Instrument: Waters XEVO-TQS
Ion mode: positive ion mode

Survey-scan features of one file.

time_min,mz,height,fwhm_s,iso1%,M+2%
0.42,158.918,2.7e6,6,-,-
0.42,201.055,1.9e6,6,-,-
0.42,158.790,1.9e6,34,-,-
0.42,135.095,1.7e6,22,-,-
0.43,117.419,2.5e6,20,-,-
0.43,165.065,2.2e6,9,-,-
0.43,176.272,2.1e6,25,-,-
0.43,279.498,2.0e6,13,-,-
0.43,179.026,2.0e6,15,-,-
0.43,154.819,1.8e6,38,-,-
0.43,146.622,1.7e6,9,-,-
0.43,174.351,1.6e6,20,-,-
0.43,133.942,1.5e6,18,-,-
0.43,88.023,1.4e6,9,-,-
0.43,134.134,1.3e6,17,-,-
0.43,81.171,1.2e6,6,-,-
0.43,235.763,1.2e6,8,-,-
0.45,91.033,1.8e6,10,-,-
0.45,133.430,1.7e6,15,-,-
0.45,87.639,1.6e6,9,-,-
0.45,154.691,1.5e6,14,-,-
0.45,135.223,1.4e6,7,-,-
0.45,57.282,1.4e6,13,-,-
0.45,135.031,1.4e6,13,-,-
0.45,87.959,1.2e6,7,-,-
0.47,94.748,2.6e6,9,-,-
0.47,90.841,2.2e6,37,-,-
0.47,111.271,2.2e6,20,-,-
0.47,90.777,1.7e6,23,-,-
0.47,115.690,1.5e6,26,-,-
0.47,134.198,1.3e6,6,-,-
0.48,113.833,1.9e6,10,-,-
0.48,158.661,1.9e6,11,-,-
0.48,74.126,1.7e6,13,-,-
0.48,161.351,1.5e6,5,-,-
0.50,219.434,2.6e6,24,-,-
0.50,95.260,2.3e6,30,-,-
0.50,104.931,1.7e6,6,-,-
0.50,87.703,1.7e6,20,-,-
0.50,97.053,1.2e6,4,-,-
0.50,195.996,1.2e6,8,-,-
0.52,160.711,2.2e6,25,-,-
0.52,134.902,1.3e6,19,-,-
0.53,177.489,2.6e6,42,-,-
0.53,146.878,2.6e6,19,-,-
0.53,171.021,2.2e6,7,-,-
0.53,179.090,2.1e6,4,-,-
0.53,146.942,2.1e6,24,-,-
0.53,170.957,2.0e6,13,-,-
0.53,175.952,1.9e6,13,-,-
0.53,55.681,1.8e6,20,-,-
0.53,171.085,1.7e6,5,-,-
0.53,88.151,1.4e6,11,-,-
0.53,158.533,1.4e6,5,-,-
0.53,175.696,1.3e6,5,-,-
0.55,55.745,2.4e6,11,-,-
0.55,73.805,2.2e6,13,-,-
0.55,73.677,2.2e6,31,-,-
0.55,164.809,2.0e6,14,-,-
0.55,111.079,1.9e6,27,-,-
0.55,136.055,1.5e6,19,-,-
0.55,258.879,1.3e6,9,-,-
0.55,129.907,1.1e6,9,-,-
0.57,164.937,2.4e6,20,-,-
0.57,173.967,1.9e6,24,-,-
0.57,214.951,1.6e6,12,-,-
0.57,115.882,1.4e6,11,-,-
0.57,85.013,1.3e6,6,-,-
0.58,56.065,2.4e6,17,-,-
0.58,165.001,2.1e6,32,-,-
0.58,72.140,1.8e6,14,-,-
0.58,171.277,1.4e6,6,-,-
0.58,141.050,1.3e6,10,-,-
0.60,132.533,2.0e6,29,-,-
0.60,116.138,1.7e6,24,-,-
0.60,165.258,1.6e6,9,-,-
0.60,73.934,1.5e6,21,-,-
0.62,177.937,2.4e6,11,-,-
0.62,105.059,2.0e6,18,-,-
0.62,58.499,1.8e6,12,-,-
0.62,124.144,1.7e6,8,-,-
0.62,197.149,1.6e6,15,-,-
0.62,134.838,1.5e6,9,-,-
0.62,130.035,1.4e6,7,-,-
0.62,196.828,1.2e6,12,-,-
0.64,156.996,2.3e6,12,-,-
0.64,158.982,2.3e6,25,-,-
0.64,110.759,2.0e6,27,-,-
0.64,160.775,1.9e6,33,-,-
0.64,83.668,1.8e6,16,-,-
0.64,165.322,1.7e6,18,-,-
0.64,71.884,1.5e6,9,-,-
0.64,196.188,1.4e6,6,-,-
0.64,73.741,1.3e6,10,-,-
0.64,129.843,1.2e6,17,-,-
0.65,135.863,1.9e6,13,-,-
0.65,135.607,1.8e6,14,-,-
0.65,146.622,1.6e6,9,-,-
0.65,133.878,1.6e6,17,-,-
0.67,116.010,2.2e6,25,-,-
0.67,174.223,2.1e6,5,-,-
0.67,158.854,2.1e6,6,-,-
0.67,162.120,1.8e6,7,-,-
0.67,97.182,1.7e6,6,-,-
0.67,177.553,1.6e6,28,-,-
0.67,154.563,1.6e6,9,-,-
0.67,130.227,1.5e6,6,-,-
0.69,146.750,2.2e6,31,-,-
0.69,199.006,2.1e6,22,-,-
0.69,57.218,2.1e6,19,-,-
0.69,146.686,1.7e6,33,-,-
0.69,173.775,1.7e6,20,-,-
0.69,98.398,1.6e6,13,-,-
0.69,74.318,1.4e6,7,-,-
0.69,133.750,1.2e6,8,-,-
0.70,135.991,2.3e6,13,-,-
0.70,181.395,2.1e6,16,-,-
0.70,104.418,2.1e6,12,-,-
0.70,176.144,1.8e6,9,-,-
0.70,179.154,1.7e6,8,-,-
0.70,156.804,1.5e6,8,-,-
0.72,111.015,3.8e6,15,-,-
0.72,219.369,3.6e6,5,-,-
0.72,116.458,2.8e6,20,-,-
0.72,137.144,2.8e6,67,-,-
0.72,73.998,2.2e6,25,-,-
0.72,154.691,1.9e6,29,-,-
0.72,116.266,1.9e6,6,-,-
0.72,198.942,1.8e6,12,-,-
0.72,137.272,1.4e6,12,-,-
0.74,176.721,3.1e6,5,-,-
0.74,196.893,2.7e6,6,-,-
0.74,114.089,2.2e6,17,-,-
0.74,146.942,2.0e6,6,-,-
0.74,159.238,1.9e6,34,-,-
0.74,111.719,1.9e6,8,-,-
0.74,88.023,1.8e6,15,-,-
0.74,109.158,1.6e6,21,-,-
0.74,123.823,1.5e6,11,-,-
0.74,86.102,1.4e6,9,-,-
0.75,111.399,2.0e6,7,-,-
0.75,147.070,1.9e6,18,-,-
0.75,136.183,1.9e6,35,-,-
0.75,115.818,1.8e6,32,-,-
0.75,236.339,1.6e6,9,-,-
0.75,178.898,1.5e6,6,-,-
0.75,98.014,1.5e6,6,-,-
0.75,130.356,1.4e6,12,-,-
0.75,198.686,1.3e6,9,-,-
0.75,164.681,1.2e6,8,-,-
0.75,214.695,1.1e6,10,-,-
0.77,175.312,5.5e6,21,-,-
0.77,197.085,2.3e6,17,-,-
0.77,56.577,2.2e6,43,-,-
0.77,136.247,1.9e6,21,-,-
0.77,173.903,1.8e6,19,-,-
0.77,155.267,1.5e6,16,-,-
0.77,204.897,1.2e6,8,-,-
0.79,136.696,2.3e6,15,-,-
0.79,116.074,2.1e6,12,-,-
0.79,84.373,1.7e6,20,-,-
0.79,129.907,1.7e6,6,-,-
0.79,155.075,1.6e6,10,-,-
0.79,196.828,1.6e6,6,-,-
0.79,91.354,1.5e6,15,-,-
0.79,170.957,1.3e6,8,-,-
0.80,165.258,3.0e6,8,-,-
0.80,219.498,2.4e6,11,-,-
0.80,133.365,2.3e6,57,-,-
0.80,95.388,2.0e6,21,-,-
0.80,217.192,1.7e6,7,-,-
0.80,88.279,1.3e6,8,-,-
0.80,69.130,1.3e6,8,-,-
0.80,81.235,1.2e6,7,-,-
0.82,74.254,2.2e6,37,-,-
0.82,72.076,2.1e6,12,-,-
0.82,82.836,1.9e6,7,-,-
0.82,104.995,1.7e6,31,-,-
0.82,147.198,1.6e6,10,-,-
0.82,109.030,1.5e6,9,-,-
0.82,88.728,1.5e6,12,-,-
0.82,177.617,1.5e6,15,-,-
0.82,142.203,1.5e6,21,-,-
0.82,71.756,1.2e6,9,-,-
0.84,177.169,3.6e6,46,-,-
0.84,56.257,3.2e6,11,-,-
0.84,164.617,2.3e6,21,-,-
0.84,171.021,2.1e6,17,-,-
0.84,136.119,1.9e6,10,-,-
0.84,179.346,1.8e6,7,-,-
0.84,104.867,1.8e6,32,-,-
0.84,129.971,1.8e6,21,-,-
0.84,71.628,1.7e6,8,-,-
0.84,179.282,1.7e6,8,-,-
0.84,134.070,1.7e6,14,-,-
0.84,134.006,1.4e6,13,-,-
0.84,56.513,1.4e6,10,-,-
0.84,105.187,1.4e6,19,-,-
0.84,171.149,1.1e6,14,-,-
0.85,175.504,3.2e6,19,-,-
0.85,161.095,2.7e6,72,-,-
0.85,71.884,1.9e6,8,-,-
0.85,108.901,1.5e6,7,-,-
0.87,174.991,5.3e6,47,-,-
0.87,141.563,3.0e6,23,-,-
0.87,158.661,2.0e6,19,-,-
0.87,181.203,1.9e6,34,-,-
0.87,164.745,1.7e6,15,-,-
0.87,136.311,1.6e6,6,-,-
0.87,73.934,1.6e6,18,-,-
0.87,177.553,1.6e6,6,-,-
0.87,236.083,1.1e6,7,-,-
0.89,141.755,2.5e6,38,-,-
0.89,58.370,2.3e6,77,-,-
0.89,159.110,2.3e6,28,-,-
0.89,117.419,2.3e6,27,-,-
0.89,180.691,2.0e6,35,-,-
0.89,147.134,1.9e6,8,-,-
0.89,55.681,1.8e6,13,-,-
0.89,197.149,1.6e6,21,-,-
0.89,147.006,1.5e6,13,-,-
0.90,148.543,3.1e6,9,-,-
0.90,71.948,2.0e6,18,-,-
0.90,90.713,2.0e6,27,-,-
0.90,218.665,2.0e6,19,-,-
0.90,171.213,1.7e6,6,-,-
0.90,95.324,1.6e6,20,-,-
0.90,124.144,1.3e6,10,-,-
0.92,155.075,2.2e6,30,-,-
0.92,164.809,2.0e6,21,-,-
0.92,203.168,2.0e6,23,-,-
0.92,174.543,1.8e6,19,-,-
0.92,177.809,1.7e6,12,-,-
0.92,87.703,1.3e6,8,-,-
0.92,84.885,1.3e6,7,-,-
0.92,105.123,1.3e6,15,-,-
0.94,91.290,2.1e6,30,-,-
0.94,130.292,2.1e6,32,-,-
0.94,136.888,2.0e6,103,-,-
0.94,101.024,1.7e6,7,-,-
0.94,87.959,1.7e6,29,-,-
0.94,85.141,1.3e6,9,-,-
0.94,135.799,1.2e6,12,-,-
0.95,74.126,2.4e6,8,-,-
0.95,98.398,2.0e6,21,-,-
0.95,55.745,2.0e6,9,-,-
0.95,148.671,1.9e6,31,-,-
0.95,177.873,1.8e6,23,-,-
0.95,115.882,1.8e6,21,-,-
0.95,83.092,1.7e6,16,-,-
0.95,162.184,1.7e6,16,-,-
0.95,158.469,1.7e6,20,-,-
0.95,119.468,1.6e6,19,-,-
0.95,132.533,1.6e6,6,-,-
0.95,100.960,1.4e6,16,-,-
0.95,97.950,1.4e6,16,-,-
0.95,134.198,1.3e6,9,-,-
0.97,161.287,2.5e6,88,-,-
0.97,164.937,1.9e6,21,-,-
0.97,136.055,1.7e6,15,-,-
0.97,83.668,1.7e6,41,-,-
0.97,175.888,1.5e6,19,-,-
0.97,135.031,1.3e6,12,-,-
0.99,87.831,2.0e6,14,-,-
0.99,130.227,2.0e6,16,-,-
0.99,110.695,1.9e6,20,-,-
0.99,109.222,1.7e6,28,-,-
0.99,175.632,1.6e6,7,-,-
0.99,165.065,1.6e6,6,-,-
0.99,120.749,1.6e6,19,-,-
0.99,199.262,1.6e6,24,-,-
0.99,171.277,1.4e6,8,-,-
0.99,114.153,1.3e6,18,-,-
1.00,196.893,2.2e6,18,-,-
1.00,154.755,2.0e6,64,-,-
1.00,105.251,1.5e6,19,-,-
1.00,74.318,1.4e6,10,-,-
1.00,156.996,1.3e6,7,-,-
1.00,134.967,1.2e6,12,-,-
1.00,179.218,1.2e6,12,-,-
1.02,137.080,3.5e6,12,-,-
1.02,219.369,2.4e6,21,-,-
1.02,94.876,2.3e6,71,-,-
1.02,104.418,2.3e6,8,-,-
1.02,174.287,2.0e6,11,-,-
1.02,130.035,1.9e6,10,-,-
1.02,71.628,1.7e6,15,-,-
1.02,180.819,1.6e6,6,-,-
1.02,86.102,1.2e6,17,-,-
1.04,110.951,3.2e6,30,-,-
1.04,95.260,3.2e6,27,-,-
1.04,175.824,2.6e6,7,-,-
1.04,176.208,2.2e6,35,-,-
1.04,176.016,2.1e6,30,-,-
1.04,146.878,1.8e6,13,-,-
1.04,74.062,1.5e6,8,-,-
1.04,100.896,1.3e6,7,-,-
1.05,94.620,2.2e6,26,-,-
1.05,137.208,2.1e6,31,-,-
1.05,94.748,2.1e6,47,-,-
1.05,176.592,1.8e6,13,-,-
1.05,90.777,1.7e6,43,-,-
1.07,175.568,2.8e6,46,-,-
1.07,135.735,2.1e6,12,-,-
1.07,178.834,1.9e6,9,-,-
1.07,90.841,1.8e6,4,-,-
1.07,55.873,1.8e6,32,-,-
1.07,137.272,1.8e6,10,-,-
1.07,279.562,1.7e6,9,-,-
1.07,88.023,1.6e6,21,-,-
1.07,129.907,1.4e6,9,-,-
1.07,196.636,1.4e6,8,-,-
1.07,72.140,1.4e6,7,-,-
1.09,181.267,1.7e6,6,-,-
1.09,178.001,1.6e6,11,-,-
1.09,84.373,1.5e6,12,-,-
1.09,101.024,1.4e6,6,-,-
1.09,80.786,1.4e6,10,-,-
1.09,81.235,1.4e6,7,-,-
1.09,235.955,1.4e6,5,-,-
1.10,179.026,2.1e6,18,-,-
1.10,136.760,2.1e6,63,-,-
1.10,157.509,2.0e6,8,-,-
1.10,165.001,1.9e6,23,-,-
1.10,158.726,1.9e6,43,-,-
1.10,88.215,1.9e6,10,-,-
1.10,104.803,1.5e6,8,-,-
1.10,73.677,1.4e6,9,-,-
1.10,116.394,1.2e6,13,-,-
1.12,80.850,2.9e6,9,-,-
1.12,111.335,2.8e6,46,-,-
1.12,136.952,2.8e6,22,-,-
1.12,171.149,1.9e6,7,-,-
1.12,198.942,1.7e6,32,-,-
1.12,115.818,1.5e6,17,-,-
1.12,143.740,1.4e6,11,-,-
1.12,181.395,1.3e6,8,-,-
1.12,146.686,1.0e6,8,-,-
1.14,171.085,2.0e6,12,-,-
1.14,116.138,1.9e6,21,-,-
1.14,115.690,1.9e6,9,-,-
1.14,101.216,1.7e6,9,-,-
1.14,152.962,1.7e6,8,-,-
1.14,174.223,1.7e6,18,-,-
1.14,198.878,1.7e6,8,-,-
1.14,58.499,1.6e6,22,-,-
1.14,69.002,1.1e6,4,-,-
1.15,136.824,2.5e6,11,-,-
1.15,137.016,2.5e6,123,-,-
1.15,71.948,2.2e6,42,-,-
1.15,196.700,2.1e6,5,-,-
1.15,83.220,2.0e6,8,-,-
1.15,97.053,1.8e6,6,-,-
1.15,69.066,1.8e6,6,-,-
1.15,148.607,1.8e6,16,-,-
1.15,98.142,1.7e6,13,-,-
1.15,116.266,1.6e6,23,-,-
1.15,135.095,1.2e6,5,-,-
1.17,110.887,2.9e6,9,-,-
1.17,72.076,1.9e6,11,-,-
1.17,90.905,1.8e6,26,-,-
1.17,197.085,1.7e6,15,-,-
1.17,83.156,1.6e6,17,-,-
1.17,114.281,1.3e6,28,-,-
1.19,152.898,1.8e6,7,-,-
1.19,158.982,1.7e6,16,-,-
1.19,137.336,1.5e6,11,-,-
1.19,135.991,1.4e6,27,-,-
1.19,56.513,1.1e6,11,-,-
1.20,180.755,2.6e6,20,-,-
1.20,174.287,2.3e6,13,-,-
1.20,176.080,2.2e6,18,-,-
1.20,121.070,2.1e6,37,-,-
1.20,180.563,1.7e6,8,-,-
1.20,110.567,1.5e6,6,-,-
1.20,71.692,1.5e6,6,-,-
1.20,134.774,1.1e6,10,-,-
1.22,170.893,2.5e6,12,-,-
1.22,160.711,2.3e6,31,-,-
1.22,74.126,1.8e6,13,-,-
1.22,110.631,1.5e6,15,-,-
1.22,178.642,1.3e6,12,-,-
1.22,68.874,1.3e6,16,-,-
1.24,158.918,2.3e6,78,-,-
1.24,219.498,2.3e6,15,-,-
1.24,72.012,2.2e6,66,-,-
1.24,146.942,2.1e6,12,-,-
1.24,71.884,2.0e6,28,-,-
1.24,97.758,1.7e6,13,-,-
1.24,170.829,1.5e6,10,-,-
1.24,170.957,1.5e6,24,-,-
1.24,90.841,1.5e6,23,-,-
1.24,198.750,1.2e6,10,-,-
1.25,165.129,2.3e6,36,-,-
1.25,130.292,1.9e6,8,-,-
1.25,154.627,1.8e6,23,-,-
1.25,71.756,1.7e6,21,-,-
1.25,109.094,1.6e6,12,-,-
1.25,69.258,1.3e6,9,-,-
1.25,100.832,1.1e6,7,-,-
